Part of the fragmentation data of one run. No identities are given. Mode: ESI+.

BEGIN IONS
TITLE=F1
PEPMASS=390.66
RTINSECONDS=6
121.18 3
149.00 100
166.34 29
167.07 22
260.62 5
278.91 60
END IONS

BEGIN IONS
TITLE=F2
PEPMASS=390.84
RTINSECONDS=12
148.98 88
166.31 31
260.40 39
278.76 100
END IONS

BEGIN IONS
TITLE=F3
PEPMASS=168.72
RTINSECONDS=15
100.85 5
106.86 16
108.84 16
112.94 9
122.86 4
125.90 4
150.00 31
150.78 100
END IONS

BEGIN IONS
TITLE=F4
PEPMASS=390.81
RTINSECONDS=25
148.96 100
166.76 34
251.32 6
261.04 21
278.58 71
298.79 9
END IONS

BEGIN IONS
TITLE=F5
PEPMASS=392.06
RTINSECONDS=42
112.74 7
149.02 100
149.71 5
166.78 37
167.58 13
259.15 2
277.64 14
278.80 64
279.85 16
END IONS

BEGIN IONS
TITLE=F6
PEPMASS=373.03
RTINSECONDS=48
202.94 17
284.81 13
356.01 56
356.78 100
END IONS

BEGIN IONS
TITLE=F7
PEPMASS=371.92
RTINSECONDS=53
128.75 3
258.64 5
284.58 12
285.85 9
354.77 100
355.86 46
END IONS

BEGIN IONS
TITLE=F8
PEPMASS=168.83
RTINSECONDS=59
80.72 15
94.67 4
106.63 9
112.76 11
122.75 17
132.84 14
140.45 2
150.67 100
169.05 5
END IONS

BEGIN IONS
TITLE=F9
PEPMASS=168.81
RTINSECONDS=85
105.72 9
106.92 54
108.79 5
122.83 14
149.55 11
150.73 100
END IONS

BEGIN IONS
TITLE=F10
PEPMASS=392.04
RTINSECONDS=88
148.99 100
166.78 63
257.23 8
259.89 6
260.69 17
278.87 25
279.83 7
END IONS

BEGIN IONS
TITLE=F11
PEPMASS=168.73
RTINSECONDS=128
81.07 15
106.79 32
107.41 13
132.69 5
139.75 8
150.73 100
END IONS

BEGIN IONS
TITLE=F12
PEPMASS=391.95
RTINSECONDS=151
148.99 100
149.89 4
166.74 49
260.37 14
261.50 2
278.10 9
278.79 49
END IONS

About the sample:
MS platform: LCQ Advantage
This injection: treatment: taurolithocholic acid (TLCA); run type: medium control
Project: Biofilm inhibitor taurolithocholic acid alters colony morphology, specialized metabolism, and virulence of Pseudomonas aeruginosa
